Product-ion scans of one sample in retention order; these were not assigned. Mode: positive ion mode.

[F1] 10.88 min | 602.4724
600.4268|369;546.3802|326;
545.3794|407;493.2745|219;
433.2581|392;226.0822|294;
225.0765|999;207.0655|499;
179.0709|407;161.0597|382

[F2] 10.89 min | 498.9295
497.3876|106;496.5653|101;
496.3497|117;457.3195|114;
456.3136|358;455.3142|733;
362.9330|130;227.9525|117;
226.9525|999;158.9634|185

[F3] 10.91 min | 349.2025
347.2506|999;347.2094|686;
347.1652|565;291.1199|525;
218.1777|797;215.9874|394;
213.9537|404;185.0457|414

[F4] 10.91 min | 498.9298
497.2458|160;463.2794|154;
457.3238|250;456.3150|664;
455.3145|999;227.9654|160;
226.9525|901;184.8871|169;
175.0173|158;158.9639|160

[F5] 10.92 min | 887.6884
815.5126|48;610.2629|48;
592.2617|79;591.2648|68;
458.3208|68;457.3205|106;
456.3158|210;455.3127|999;
226.9517|177;217.1032|65

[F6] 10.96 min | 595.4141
593.3256|573;592.3757|756;
526.2936|512;525.2878|999;
456.3194|460;455.8562|434;
362.9280|564;311.1998|486;
282.3171|599;215.0847|434

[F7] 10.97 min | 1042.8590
997.7983|103;974.8055|155;
944.7618|97;906.8418|139;
592.8333|109;430.9146|267;
362.9259|206;294.9348|97;
283.3156|99;226.9512|999

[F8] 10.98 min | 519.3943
517.3690|774;503.3136|160;
485.2817|238;455.3119|999;
443.2988|160;407.2387|153;
314.9676|145;262.9118|160;
244.9214|223;243.9382|264

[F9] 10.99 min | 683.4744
681.4216|903;680.4740|903;
628.3590|725;520.3724|725;
519.3669|876;515.8987|712;
362.9361|712;331.1811|766;
226.9512|999;155.0667|725

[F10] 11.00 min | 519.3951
517.3674|667;517.2808|340;
455.3109|999;408.2490|681;
407.2397|623;331.1447|309;
295.1112|513;226.9486|318;
176.0403|283;132.0901|274

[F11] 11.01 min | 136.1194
134.0931|94;122.0885|66;
121.0898|999;120.0809|164;
108.0830|81;107.0721|184;
106.0662|302

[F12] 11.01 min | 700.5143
640.4536|914;588.3462|729;
529.3343|450;430.9176|935;
362.9229|682;320.1473|904;
274.1495|468;256.1323|540;
226.9510|986;158.9652|999

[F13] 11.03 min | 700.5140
640.4549|417;528.3256|710;
430.9144|738;321.1515|598;
320.1476|999;274.1415|646;
271.0792|356;256.1324|340;
226.9507|920;158.9633|480

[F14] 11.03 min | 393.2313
391.2861|351;325.0595|439;
288.1496|417;262.1895|417;
251.0513|560;242.2875|384;
226.9462|999;149.0273|538;
129.9875|483;107.9714|483

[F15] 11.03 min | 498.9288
497.2366|94;496.3330|117;
456.3208|132;455.3114|596;
362.9246|116;226.9514|999;
199.0620|95;181.0500|178;
158.9613|120;153.0551|112

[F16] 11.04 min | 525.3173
523.6004|679;522.5965|999;
522.3806|36;455.3102|68;
270.3144|42

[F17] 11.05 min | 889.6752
887.5620|146;610.2679|92;
609.2659|171;591.2599|127;
456.3118|221;455.3130|999;
329.1812|76;226.9497|128;
158.9617|78;131.1631|82

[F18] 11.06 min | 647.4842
644.4590|428;635.7335|391;
535.3201|608;519.3488|451;
447.9014|548;442.8672|413;
434.2362|398;295.0857|458;
226.9546|999;158.9638|601

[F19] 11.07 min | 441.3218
439.5057|768;439.2878|101;
439.2409|65;439.2034|106;
438.7917|57;438.5029|999;
438.2386|91;437.2336|55;
435.8814|51;200.0993|50

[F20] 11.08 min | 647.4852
645.5184|232;645.4736|320;
644.4486|156;535.3220|999;
517.3143|253;430.9105|168;
423.1980|200;405.4555|170;
226.9474|170;158.9630|144

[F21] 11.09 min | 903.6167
770.8364|155;702.8719|269;
634.8752|211;631.2467|134;
566.8876|150;498.8990|169;
469.3247|244;362.9249|278;
226.9498|999;158.9610|128

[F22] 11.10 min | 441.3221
439.5078|962;439.2333|167;
438.5005|999;371.1613|110;
335.1107|63;331.1950|70;
315.1595|74;226.9490|57;
188.9971|64;129.9850|59

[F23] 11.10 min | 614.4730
612.4255|491;611.9163|547;
611.4073|475;595.5683|315;
503.3127|789;502.3140|999;
416.9440|309;390.1883|806;
226.9533|425;158.9659|524

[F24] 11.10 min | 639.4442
637.5123|999;637.3909|377;
593.5965|333;569.3105|314;
401.9272|333;255.2220|402;
253.0660|465;226.9503|835;
214.1543|346;204.1422|321

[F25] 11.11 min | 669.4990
667.5341|539;667.4011|861;
666.4303|316;566.9019|471;
545.2186|321;495.3246|413;
430.9216|442;311.2930|666;
226.9509|999;158.9636|425

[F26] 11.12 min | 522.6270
520.6688|240;520.3683|476;
519.3588|763;486.3031|245;
461.3746|268;455.3118|999;
320.8626|815;271.3167|462;
270.3140|740;184.8895|386

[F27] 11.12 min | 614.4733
612.3336|216;505.3303|225;
504.3174|248;503.3131|564;
502.4133|254;502.3135|999;
428.2430|181;391.1875|269;
390.1890|590;372.1701|263

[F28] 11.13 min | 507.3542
505.5517|999;505.3297|685;
504.8187|571;469.3209|752;
441.2641|533;438.2457|799;
437.2444|742;418.4165|628;
333.1573|476;262.1118|485

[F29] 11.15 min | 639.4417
637.5284|999;637.5192|705;
569.3123|656;437.7685|549;
407.2572|725;406.2538|696;
283.2648|813;226.9495|823;
149.1323|539;108.0808|794

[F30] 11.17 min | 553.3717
553.3669|63;551.6301|71;
551.3531|709;550.6271|207;
498.2816|494;497.2784|999;
485.2298|76;442.2186|115;
441.2195|231;243.1153|79

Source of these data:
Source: Cyanobacteria
Mass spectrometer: maXis
Preparation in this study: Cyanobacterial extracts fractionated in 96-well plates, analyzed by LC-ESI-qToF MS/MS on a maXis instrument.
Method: LC-ESI-qToF MS/MS, maXis
Project: Cyanobacteria
MassIVE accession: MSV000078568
